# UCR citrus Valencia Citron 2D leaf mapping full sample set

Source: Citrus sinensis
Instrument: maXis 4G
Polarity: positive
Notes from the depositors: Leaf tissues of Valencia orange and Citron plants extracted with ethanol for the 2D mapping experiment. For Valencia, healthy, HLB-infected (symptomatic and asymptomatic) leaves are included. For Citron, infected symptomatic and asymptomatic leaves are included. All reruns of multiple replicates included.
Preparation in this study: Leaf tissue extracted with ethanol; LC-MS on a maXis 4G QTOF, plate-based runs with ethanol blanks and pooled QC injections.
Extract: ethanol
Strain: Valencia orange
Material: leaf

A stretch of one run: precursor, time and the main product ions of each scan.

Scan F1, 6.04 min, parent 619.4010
-----
187.077 Th / 4
226.913 Th / 4
227.926 Th / 5
245.939 Th / 4
257.169 Th / 4
291.011 Th / 4
291.216 Th / 9
343.209 Th / 3
405.995 Th / 5
434.117 Th / 4
482.107 Th / 4
498.032 Th / 3
505.336 Th / 4
519.009 Th / 4
540.271 Th / 3
609.268 Th / 3
617.390 Th / 21
619.406 Th / 100
-----

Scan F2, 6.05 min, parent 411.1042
-----
115.075 Th / 5
228.049 Th / 5
245.108 Th / 5
260.979 Th / 6
270.123 Th / 6
283.906 Th / 4
284.687 Th / 4
287.935 Th / 5
324.975 Th / 5
347.161 Th / 4
360.087 Th / 4
365.185 Th / 5
368.724 Th / 5
380.129 Th / 6
389.127 Th / 25
396.077 Th / 6
402.090 Th / 6
411.108 Th / 100
-----

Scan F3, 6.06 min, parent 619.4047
-----
118.089 Th / 3
122.869 Th / 3
165.093 Th / 3
173.983 Th / 3
219.145 Th / 3
225.942 Th / 5
245.930 Th / 3
284.173 Th / 2
312.160 Th / 3
336.955 Th / 4
338.112 Th / 2
344.894 Th / 3
350.951 Th / 6
471.169 Th / 3
500.755 Th / 4
533.133 Th / 3
617.387 Th / 11
619.403 Th / 100
-----

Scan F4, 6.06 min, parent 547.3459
-----
145.047 Th / 8
195.065 Th / 7
210.983 Th / 5
242.870 Th / 6
259.200 Th / 7
289.879 Th / 8
318.966 Th / 10
325.931 Th / 7
339.218 Th / 7
368.831 Th / 9
414.751 Th / 13
421.426 Th / 7
442.456 Th / 7
464.906 Th / 12
482.081 Th / 7
487.327 Th / 9
545.365 Th / 6
547.351 Th / 100
-----

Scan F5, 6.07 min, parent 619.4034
-----
139.110 Th / 1
177.053 Th / 1
190.977 Th / 2
205.041 Th / 1
380.939 Th / 1
472.953 Th / 1
480.216 Th / 2
499.233 Th / 1
578.159 Th / 1
588.980 Th / 1
610.169 Th / 1
616.405 Th / 2
616.779 Th / 1
617.087 Th / 1
617.257 Th / 1
617.386 Th / 4
617.437 Th / 2
619.402 Th / 100
-----

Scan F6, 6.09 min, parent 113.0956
-----
90.955 Th / 10
95.087 Th / 14
98.987 Th / 6
100.941 Th / 7
108.959 Th / 11
113.094 Th / 100
-----

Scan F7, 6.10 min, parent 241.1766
-----
80.885 Th / 5
81.029 Th / 100
110.053 Th / 7
118.946 Th / 5
136.961 Th / 4
139.073 Th / 33
140.080 Th / 15
142.059 Th / 18
153.090 Th / 28
154.083 Th / 9
160.068 Th / 7
182.903 Th / 4
183.134 Th / 7
229.065 Th / 4
-----

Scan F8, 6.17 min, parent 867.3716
-----
93.066 Th / 9
150.089 Th / 9
168.984 Th / 10
283.055 Th / 10
407.707 Th / 8
411.201 Th / 9
416.207 Th / 8
437.188 Th / 21
453.172 Th / 100
453.387 Th / 8
454.177 Th / 9
455.171 Th / 15
471.172 Th / 9
495.178 Th / 9
517.184 Th / 9
556.071 Th / 11
693.027 Th / 8
757.104 Th / 9
-----

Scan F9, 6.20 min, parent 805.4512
-----
220.912 Th / 3
223.133 Th / 3
269.105 Th / 5
279.143 Th / 3
303.107 Th / 3
391.245 Th / 10
423.079 Th / 3
434.038 Th / 4
437.195 Th / 100
438.012 Th / 3
438.204 Th / 39
439.201 Th / 6
464.962 Th / 4
483.728 Th / 4
488.871 Th / 3
-----

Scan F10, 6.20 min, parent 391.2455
-----
119.089 Th / 6
124.992 Th / 8
139.005 Th / 6
188.031 Th / 6
192.109 Th / 6
202.104 Th / 8
253.021 Th / 10
300.024 Th / 7
332.080 Th / 7
341.054 Th / 6
353.188 Th / 11
356.094 Th / 8
359.028 Th / 10
359.074 Th / 14
360.916 Th / 8
382.701 Th / 14
389.127 Th / 52
391.247 Th / 100
-----

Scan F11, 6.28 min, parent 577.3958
-----
269.182 Th / 4
299.152 Th / 4
339.127 Th / 3
377.108 Th / 4
409.089 Th / 3
425.468 Th / 3
428.064 Th / 3
440.015 Th / 3
447.526 Th / 3
456.156 Th / 3
488.669 Th / 4
519.027 Th / 3
551.006 Th / 3
561.353 Th / 3
572.434 Th / 4
573.447 Th / 4
575.371 Th / 14
577.391 Th / 100
-----

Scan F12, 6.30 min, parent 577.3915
-----
213.110 Th / 3
269.151 Th / 2
289.041 Th / 4
292.989 Th / 4
328.805 Th / 8
330.837 Th / 2
343.215 Th / 4
380.821 Th / 3
409.090 Th / 4
487.947 Th / 5
493.153 Th / 5
493.990 Th / 2
574.446 Th / 6
574.778 Th / 3
575.321 Th / 3
575.373 Th / 8
575.439 Th / 5
577.394 Th / 100
-----
